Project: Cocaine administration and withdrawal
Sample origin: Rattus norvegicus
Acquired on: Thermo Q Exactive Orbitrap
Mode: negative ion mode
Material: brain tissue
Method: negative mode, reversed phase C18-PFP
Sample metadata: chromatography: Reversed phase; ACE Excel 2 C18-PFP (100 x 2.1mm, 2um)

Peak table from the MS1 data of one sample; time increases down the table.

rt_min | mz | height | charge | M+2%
5.65 | 441.4 | 8.9e3 | - | -
5.65 | 271.3 | 8.8e3 | - | -
5.65 | 961.8 | 8.1e3 | - | -
5.65 | 548.5 | 7.9e3 | - | -
5.65 | 549.4 | 6.3e3 | - | -
5.65 | 476.7 | 5.9e3 | - | -
5.65 | 392.6 | 4.0e4 | - | -
5.65 | 219.2 | 3.2e4 | 1 | -
5.65 | 257.3 | 2.7e4 | 1 | -
5.65 | 941.2 | 1.3e4 | - | -
5.65 | 926.5 | 9.8e3 | - | -
5.65 | 462.4 | 8.1e3 | - | -
5.65 | 845.4 | 6.7e3 | - | -
5.66 | 295.4 | 2.6e4 | - | -
5.66 | 662.9 | 1.6e4 | - | -
5.66 | 972.7 | 1.5e4 | - | -
5.66 | 355.1 | 8.9e3 | - | -
5.66 | 954.1 | 8.0e3 | - | -
5.66 | 264.2 | 7.8e3 | - | -
5.66 | 970.4 | 6.3e3 | - | -
5.67 | 808.0 | 1.9e4 | - | -
5.67 | 987.3 | 1.4e4 | - | -
5.67 | 698.7 | 1.2e4 | - | -
5.67 | 710.3 | 1.1e4 | - | -
5.67 | 519.7 | 1.0e4 | - | -
5.67 | 617.7 | 9.1e3 | - | -
5.67 | 552.9 | 8.4e3 | - | -
5.68 | 903.8 | 2.7e4 | - | -
5.68 | 819.6 | 2.3e4 | - | -
5.68 | 931.4 | 1.8e4 | 1 | -
5.68 | 638.3 | 1.3e4 | 1 | -
5.68 | 690.6 | 1.2e4 | - | -
5.68 | 746.4 | 1.0e4 | - | -
5.68 | 601.8 | 8.5e3 | - | -
5.68 | 356.5 | 8.0e3 | - | -
5.68 | 997.6 | 7.7e3 | - | -
5.68 | 528.3 | 7.0e3 | - | -
5.68 | 740.5 | 1.5e4 | - | -
5.68 | 393.9 | 1.1e4 | - | -
5.68 | 973.9 | 1.1e4 | - | -
5.68 | 692.8 | 1.0e4 | - | -
5.68 | 947.6 | 7.6e3 | - | -
5.68 | 422.4 | 6.1e3 | - | -
5.69 | 580.0 | 2.0e4 | - | -
5.69 | 818.3 | 1.8e4 | - | -
5.69 | 897.2 | 1.5e4 | - | -
5.69 | 951.0 | 1.5e4 | - | -
5.69 | 963.0 | 1.2e4 | - | -
5.69 | 906.5 | 1.1e4 | - | -
5.69 | 945.4 | 9.9e3 | - | -
5.69 | 948.5 | 9.1e3 | - | -
5.69 | 988.2 | 9.0e3 | - | -
5.69 | 976.7 | 7.2e3 | - | -
5.70 | 949.5 | 3.6e4 | - | -
5.70 | 777.3 | 2.0e4 | - | -
5.70 | 902.4 | 1.8e4 | - | -
5.70 | 964.3 | 1.4e4 | - | -
5.70 | 975.4 | 7.2e3 | - | -
5.70 | 358.2 | 6.6e3 | - | -
5.70 | 815.6 | 2.2e4 | - | -
5.70 | 797.8 | 2.2e4 | - | -
5.70 | 965.2 | 2.0e4 | - | -
5.70 | 398.8 | 1.6e4 | - | -
5.70 | 891.5 | 1.6e4 | - | -
5.70 | 251.2 | 1.6e4 | - | -
5.70 | 911.3 | 1.5e4 | 1 | -
5.70 | 953.1 | 1.1e4 | - | -
5.70 | 609.1 | 8.7e3 | - | -
5.70 | 908.5 | 7.5e3 | - | -
5.70 | 709.6 | 7.4e3 | - | -
5.70 | 499.0 | 7.4e3 | - | -
5.71 | 878.0 | 1.7e4 | - | -
5.71 | 335.6 | 1.5e4 | - | -
5.71 | 167.0 | 9.0e3 | - | -
5.71 | 863.2 | 8.8e3 | - | -
5.71 | 741.6 | 8.7e3 | - | -
5.71 | 608.2 | 5.8e3 | - | -
5.72 | 562.3 | 2.7e4 | - | -
5.72 | 543.8 | 1.5e4 | - | -
5.72 | 653.3 | 1.3e4 | - | -
5.72 | 809.0 | 1.2e4 | - | -
5.72 | 585.5 | 1.2e4 | - | -
5.72 | 524.4 | 6.7e3 | - | -
5.72 | 625.2 | 6.3e3 | - | -
5.73 | 878.9 | 3.9e4 | - | -
5.73 | 584.0 | 3.0e4 | 1 | -
5.73 | 560.6 | 2.4e4 | - | -
5.73 | 979.5 | 2.1e4 | 1 | -
5.73 | 778.2 | 1.7e4 | - | -
5.73 | 956.3 | 1.3e4 | - | -
5.73 | 575.8 | 1.3e4 | - | -
5.73 | 710.6 | 1.3e4 | - | -
5.73 | 803.1 | 1.2e4 | - | -
5.73 | 802.1 | 1.2e4 | - | -
5.73 | 563.9 | 8.5e3 | - | -
5.73 | 813.4 | 7.9e3 | - | -
5.73 | 325.3 | 1.6e4 | - | -
5.73 | 339.4 | 1.3e4 | - | -
5.73 | 711.6 | 1.2e4 | - | -
5.73 | 583.4 | 9.4e3 | - | -
5.73 | 542.3 | 8.5e3 | - | -
5.73 | 609.4 | 8.1e3 | - | -
5.73 | 984.0 | 6.2e3 | - | -
5.73 | 970.1 | 5.7e3 | - | -
5.74 | 460.5 | 1.7e4 | - | -
5.74 | 946.3 | 1.1e4 | - | -
5.74 | 730.7 | 8.4e3 | - | -
5.74 | 121.0 | 7.2e3 | - | -
5.74 | 319.5 | 5.6e3 | - | -
5.75 | 889.4 | 2.5e4 | - | -
5.75 | 972.1 | 2.2e4 | - | -
5.75 | 496.4 | 2.0e4 | 1 | -
5.75 | 601.4 | 1.6e4 | - | -
5.75 | 774.6 | 1.6e4 | - | -
5.75 | 947.2 | 1.5e4 | - | -
5.75 | 823.2 | 1.4e4 | - | -
5.75 | 906.2 | 1.1e4 | - | -
5.75 | 300.4 | 1.1e4 | - | -
5.75 | 892.3 | 9.9e3 | - | -
5.75 | 677.6 | 9.5e3 | - | -
5.75 | 966.3 | 7.7e3 | - | -
5.75 | 803.9 | 6.8e3 | - | -
5.75 | 982.7 | 6.8e3 | - | -
5.76 | 917.4 | 1.7e4 | - | -
5.76 | 919.6 | 1.6e4 | - | -
5.76 | 883.5 | 1.6e4 | - | -
5.76 | 518.5 | 1.4e4 | - | -
5.76 | 838.5 | 1.4e4 | - | -
5.76 | 732.1 | 1.2e4 | - | -
5.76 | 701.5 | 1.1e4 | 1 | -
5.76 | 658.1 | 1.0e4 | - | -
5.76 | 751.4 | 8.6e3 | - | -
5.76 | 693.6 | 8.3e3 | - | -
5.76 | 502.5 | 7.4e3 | - | -
5.76 | 383.3 | 7.0e3 | - | -
5.76 | 769.8 | 6.4e3 | - | -
5.76 | 692.0 | 6.2e3 | - | -
5.76 | 586.7 | 6.0e3 | - | -
5.76 | 435.4 | 5.9e3 | - | -
5.76 | 363.2 | 5.8e3 | - | -
5.76 | 459.4 | 3.4e4 | - | -
5.76 | 564.6 | 2.4e4 | - | -
5.76 | 662.8 | 1.8e4 | - | -
5.76 | 664.0 | 1.5e4 | - | -
5.76 | 421.4 | 1.3e4 | - | -
5.76 | 398.5 | 1.1e4 | - | -
5.76 | 523.4 | 9.8e3 | - | -
5.76 | 493.5 | 9.2e3 | - | -
5.76 | 667.4 | 9.0e3 | - | -
5.76 | 550.5 | 8.2e3 | - | -
5.76 | 466.4 | 7.1e3 | - | -
5.76 | 872.5 | 5.8e3 | - | -
5.76 | 641.3 | 5.6e3 | - | -
5.77 | 627.5 | 3.6e4 | 1 | -
5.77 | 374.4 | 2.4e4 | - | -
5.77 | 499.3 | 1.6e4 | - | -
5.77 | 821.5 | 1.4e4 | - | -
5.77 | 323.4 | 1.4e4 | - | -
5.77 | 417.4 | 1.4e4 | - | -
5.77 | 501.5 | 1.3e4 | - | -
5.77 | 971.5 | 1.3e4 | - | -
5.77 | 987.0 | 1.0e4 | - | -
5.77 | 437.5 | 8.0e3 | - | -
5.77 | 707.6 | 7.2e3 | - | -
5.77 | 451.5 | 6.8e3 | - | -
5.77 | 706.6 | 6.6e3 | - | -
5.77 | 567.5 | 5.7e3 | - | -
5.78 | 918.3 | 1.9e4 | - | -
5.78 | 239.2 | 1.8e4 | - | -
5.78 | 911.1 | 1.6e4 | - | -
5.78 | 965.7 | 1.2e4 | - | -
5.78 | 405.4 | 9.7e3 | - | -
5.78 | 441.3 | 9.3e3 | - | -
5.78 | 753.5 | 9.0e3 | - | -
5.78 | 986.3 | 8.7e3 | - | -
5.78 | 993.5 | 8.2e3 | - | -
5.78 | 894.4 | 7.7e3 | - | -
5.78 | 697.9 | 6.2e3 | - | -
5.78 | 679.1 | 6.2e3 | - | -
5.78 | 845.3 | 6.0e3 | - | -
5.78 | 837.6 | 3.4e4 | - | -
5.78 | 535.6 | 2.9e4 | 1 | -
5.78 | 818.2 | 2.3e4 | - | -
5.78 | 924.3 | 1.9e4 | - | -
5.78 | 929.0 | 1.3e4 | - | -
5.78 | 923.1 | 1.3e4 | - | -
5.78 | 706.9 | 9.9e3 | - | -
5.78 | 578.8 | 8.5e3 | - | -
5.78 | 927.2 | 8.0e3 | - | -
5.78 | 692.4 | 7.1e3 | - | -
5.78 | 494.6 | 6.7e3 | - | -
5.79 | 901.9 | 2.3e4 | - | -
5.79 | 898.8 | 1.7e4 | - | -
5.79 | 972.8 | 1.4e4 | - | -
5.79 | 637.1 | 1.1e4 | - | -
5.79 | 980.3 | 1.1e4 | - | -
5.79 | 996.1 | 7.1e3 | - | -
5.80 | 899.7 | 3.5e4 | - | -
5.80 | 819.4 | 3.3e4 | 1 | -
5.80 | 778.1 | 2.0e4 | - | -
5.80 | 731.3 | 1.1e4 | - | -
5.80 | 895.4 | 1.1e4 | - | -
5.80 | 992.3 | 1.1e4 | - | -
5.80 | 673.0 | 8.5e3 | - | -
5.80 | 678.7 | 7.6e3 | - | -
5.80 | 606.9 | 7.5e3 | - | -
5.80 | 515.2 | 7.1e3 | - | -
5.80 | 937.3 | 5.8e3 | - | -
5.81 | 630.8 | 2.0e4 | - | -
5.81 | 917.8 | 2.0e4 | 1 | -
5.81 | 227.2 | 1.8e4 | - | -
5.81 | 971.1 | 1.3e4 | - | -
5.81 | 663.6 | 1.3e4 | - | -
5.81 | 897.8 | 1.2e4 | - | -
5.81 | 871.5 | 9.6e3 | - | -
5.81 | 801.5 | 9.5e3 | - | -
5.81 | 959.7 | 9.4e3 | - | -
5.81 | 802.6 | 8.2e3 | - | -
5.81 | 793.4 | 7.8e3 | - | -
5.81 | 733.5 | 7.3e3 | - | -
5.81 | 948.1 | 6.9e3 | - | -
5.81 | 588.9 | 6.4e3 | - | -
5.81 | 772.5 | 3.7e4 | - | -
5.81 | 395.6 | 3.3e4 | - | -
5.81 | 878.5 | 3.2e4 | - | -
5.81 | 382.8 | 2.1e4 | - | -
5.81 | 273.2 | 1.9e4 | 1 | -
5.81 | 871.9 | 1.4e4 | - | -
5.81 | 827.3 | 1.4e4 | - | -
5.81 | 985.4 | 1.0e4 | - | -
5.81 | 482.4 | 8.2e3 | - | -
5.81 | 448.6 | 8.1e3 | - | -
5.81 | 563.6 | 7.5e3 | - | -
5.81 | 741.4 | 7.3e3 | - | -
5.81 | 680.4 | 6.9e3 | - | -
5.81 | 442.4 | 6.7e3 | - | -
5.81 | 581.8 | 5.7e3 | - | -
5.81 | 730.6 | 5.7e3 | - | -
5.82 | 921.1 | 2.2e4 | - | -
5.82 | 922.6 | 1.7e4 | - | -
5.82 | 887.7 | 1.6e4 | - | -
5.82 | 912.6 | 1.5e4 | 1 | -
5.82 | 851.4 | 1.3e4 | - | -
5.82 | 185.1 | 1.2e4 | - | -
5.82 | 443.5 | 1.1e4 | - | -
5.82 | 353.3 | 1.0e4 | - | -
5.82 | 955.1 | 9.5e3 | - | -
5.82 | 907.3 | 9.3e3 | - | -
5.82 | 797.4 | 8.7e3 | - | -
5.82 | 638.3 | 8.1e3 | - | -
5.82 | 952.7 | 8.0e3 | - | -
5.82 | 839.0 | 7.8e3 | - | -
5.82 | 689.0 | 5.8e3 | - | -
5.82 | 368.6 | 5.5e3 | - | -
5.83 | 673.6 | 3.9e4 | - | -
5.83 | 658.7 | 2.7e4 | - | -
5.83 | 848.2 | 2.0e4 | - | -
5.83 | 805.5 | 1.5e4 | - | -
5.83 | 684.6 | 9.7e3 | - | -
5.83 | 822.5 | 8.8e3 | 1 | -
5.83 | 165.0 | 6.3e3 | - | -
5.83 | 569.6 | 6.2e3 | - | -
5.83 | 529.1 | 5.7e3 | - | -
5.83 | 658.5 | 1.2e4 | - | -
5.83 | 978.4 | 6.3e3 | - | -
5.83 | 995.0 | 6.0e3 | - | -
5.84 | 789.6 | 3.0e4 | - | -
5.84 | 808.5 | 2.7e4 | 1 | -
5.84 | 922.0 | 1.7e4 | 1 | -
5.84 | 791.5 | 1.5e4 | - | -
5.84 | 814.5 | 9.5e3 | - | -
5.84 | 507.5 | 8.2e3 | - | -
5.84 | 609.7 | 8.2e3 | - | -
5.84 | 895.9 | 6.7e3 | - | -
5.84 | 685.2 | 6.2e3 | - | -
5.84 | 505.2 | 5.9e3 | - | -
5.84 | 233.2 | 5.7e3 | - | -
5.85 | 400.6 | 2.7e4 | - | -
5.85 | 902.5 | 2.4e4 | - | -
5.85 | 783.7 | 1.7e4 | - | -
5.85 | 896.3 | 1.5e4 | - | -
5.85 | 636.0 | 1.3e4 | - | -
5.85 | 968.4 | 1.3e4 | - | -
5.85 | 775.6 | 1.2e4 | - | -
5.85 | 980.7 | 1.0e4 | - | -
5.85 | 870.4 | 1.0e4 | - | -
5.85 | 766.8 | 8.5e3 | - | -
5.85 | 250.3 | 7.7e3 | - | -
5.85 | 750.8 | 7.7e3 | - | -
5.85 | 983.6 | 7.4e3 | 1 | -
5.85 | 482.6 | 5.8e3 | - | -
5.86 | 356.9 | 3.1e4 | - | -
5.86 | 889.2 | 2.3e4 | - | -
5.86 | 900.6 | 2.1e4 | - | -
5.86 | 905.3 | 2.0e4 | 1 | -
5.86 | 826.2 | 1.6e4 | - | -
5.86 | 401.9 | 1.5e4 | - | -
5.86 | 969.6 | 1.4e4 | - | -
5.86 | 959.0 | 1.3e4 | - | -
5.86 | 973.7 | 1.2e4 | - | -
5.86 | 885.8 | 1.1e4 | - | -
5.86 | 920.5 | 1.0e4 | - | -
5.86 | 704.8 | 8.1e3 | - | -
5.86 | 943.2 | 7.7e3 | - | -
5.86 | 593.0 | 6.8e3 | - | -
5.86 | 605.4 | 6.3e3 | - | -
5.86 | 400.8 | 3.0e4 | - | -
5.86 | 900.9 | 2.7e4 | - | -
5.86 | 790.6 | 2.3e4 | - | -
5.86 | 931.2 | 1.9e4 | - | -
5.86 | 928.2 | 1.1e4 | - | -
5.86 | 746.9 | 8.5e3 | - | -
5.86 | 506.5 | 6.8e3 | - | -
5.86 | 251.0 | 6.7e3 | - | -
5.87 | 915.3 | 3.0e4 | 1 | -
5.87 | 938.1 | 2.5e4 | 1 | -
5.87 | 726.5 | 1.4e4 | - | -
5.87 | 951.1 | 1.4e4 | - | -
5.87 | 887.2 | 1.3e4 | - | -
5.87 | 947.9 | 1.2e4 | - | -
5.87 | 898.5 | 1.1e4 | - | -
5.87 | 720.7 | 9.9e3 | - | -
5.87 | 972.7 | 9.2e3 | - | -
5.87 | 941.6 | 8.7e3 | - | -
5.87 | 982.4 | 8.6e3 | - | -
5.87 | 467.5 | 8.2e3 | - | -
5.87 | 967.3 | 7.8e3 | - | -
5.87 | 745.6 | 7.6e3 | - | -
5.87 | 999.6 | 6.9e3 | - | -
5.87 | 715.8 | 6.8e3 | - | -
5.87 | 566.6 | 6.5e3 | - | -
5.87 | 669.4 | 6.2e3 | - | -
5.88 | 914.3 | 2.3e4 | - | -
5.88 | 957.8 | 2.1e4 | - | -
5.88 | 945.1 | 1.2e4 | - | -
5.88 | 637.3 | 1.1e4 | - | -
5.88 | 399.8 | 1.0e4 | - | -
5.88 | 954.4 | 9.6e3 | - | -
5.88 | 934.4 | 8.2e3 | 1 | -
5.88 | 896.7 | 7.6e3 | - | -
5.88 | 659.4 | 2.2e4 | - | -
5.88 | 327.9 | 2.1e4 | - | -
5.88 | 949.0 | 2.0e4 | - | -
5.88 | 743.6 | 1.4e4 | 1 | -
5.88 | 735.5 | 1.2e4 | - | -
5.88 | 838.4 | 1.2e4 | - | -
5.88 | 908.0 | 1.1e4 | - | -
5.88 | 885.1 | 9.8e3 | - | -
5.88 | 443.2 | 7.6e3 | - | -
5.88 | 770.2 | 7.0e3 | - | -
5.88 | 706.7 | 6.2e3 | - | -
5.89 | 875.6 | 3.6e4 | - | -
5.89 | 773.5 | 3.1e4 | - | -
5.89 | 369.6 | 2.2e4 | - | -
5.89 | 596.1 | 2.1e4 | - | -
5.89 | 582.1 | 1.9e4 | 1 | -
5.89 | 115.0 | 1.5e4 | - | -
5.89 | 751.6 | 1.1e4 | - | -
5.89 | 656.7 | 1.1e4 | - | -
5.89 | 936.7 | 1.0e4 | - | -
5.89 | 167.1 | 1.0e4 | - | -
5.89 | 794.5 | 1.0e4 | - | -
5.89 | 714.7 | 9.5e3 | - | -
5.89 | 584.3 | 9.0e3 | - | -
5.89 | 565.6 | 8.6e3 | - | -
5.89 | 962.3 | 8.3e3 | - | -
5.89 | 383.4 | 7.6e3 | - | -
5.89 | 805.0 | 7.5e3 | - | -
5.89 | 419.4 | 7.2e3 | - | -
5.89 | 798.6 | 6.2e3 | - | -
5.89 | 907.8 | 6.1e3 | - | -
5.90 | 368.4 | 3.0e4 | - | -
5.90 | 924.2 | 2.4e4 | 1 | -
5.90 | 916.2 | 1.7e4 | - | -
5.90 | 805.6 | 1.6e4 | - | -
5.90 | 129.0 | 1.4e4 | - | -
5.90 | 686.5 | 1.4e4 | - | -
5.90 | 354.6 | 1.3e4 | 1 | -
5.90 | 958.5 | 1.2e4 | - | -
5.90 | 977.5 | 1.2e4 | - | -
5.90 | 973.0 | 1.2e4 | - | -
5.90 | 825.7 | 1.1e4 | - | -
5.90 | 679.5 | 9.6e3 | - | -
5.90 | 911.0 | 9.4e3 | - | -
5.90 | 998.7 | 8.2e3 | - | -
5.90 | 607.3 | 7.1e3 | - | -
5.90 | 895.1 | 6.5e3 | - | -
5.90 | 909.6 | 6.2e3 | - | -
5.90 | 975.0 | 6.1e3 | - | -
5.90 | 545.4 | 5.9e3 | - | -
5.90 | 822.4 | 5.6e3 | - | -
5.91 | 889.8 | 3.3e4 | - | -
5.91 | 633.7 | 2.7e4 | - | -
5.91 | 595.4 | 1.7e4 | - | -
5.91 | 911.9 | 1.5e4 | - | -
5.91 | 918.1 | 1.5e4 | - | -
5.91 | 897.1 | 1.4e4 | - | -
5.91 | 382.3 | 1.2e4 | - | -
5.91 | 956.9 | 1.1e4 | - | -
5.91 | 434.5 | 8.0e3 | - | -
